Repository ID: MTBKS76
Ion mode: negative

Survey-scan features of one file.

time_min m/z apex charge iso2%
51.29 705.336 6.8e3 1 -
51.33 676.152 1.4e4 1 6
51.38 222.956 3.1e3 - -
51.43 590.056 5.7e3 - -
51.52 592.052 3.5e3 - -
51.52 944.321 2.7e3 - -
51.56 484.078 3.1e3 - -
51.56 356.934 2.4e3 - -
51.60 705.337 7.0e3 - -
51.65 416.090 1.3e4 1 -
51.65 619.336 4.3e3 1 -
51.65 354.937 3.7e3 - -
51.65 350.917 2.6e3 - -
51.70 286.950 1.2e4 - -
51.70 288.947 8.2e3 - -
51.70 464.908 3.2e3 1 -
51.70 478.061 2.3e3 - -
51.79 218.962 2.5e4 - -
51.84 877.336 5.4e3 - -
51.88 943.318 7.3e3 - -
52.24 349.106 5.9e3 - -
52.29 160.957 7.9e3 - -
52.29 383.075 2.2e3 - -
52.33 315.088 1.7e4 1 -
52.33 283.061 7.3e3 1 -
52.33 1135.663 2.4e3 - -
52.37 162.954 5.1e3 - -
52.41 304.113 3.2e3 - -
52.46 285.041 3.9e3 - -
52.51 220.959 1.6e4 - -
52.51 568.073 6.7e3 - -
52.51 570.070 4.7e3 - -
52.60 1147.698 1.0e4 - -
52.60 727.384 6.5e3 1 -
52.60 697.214 4.8e3 - -
52.60 380.129 4.4e3 - -
52.65 462.911 5.6e3 1 -
52.65 460.914 4.8e3 - -
53.11 543.131 2.2e3 1 -
53.16 791.337 3.4e3 1 -
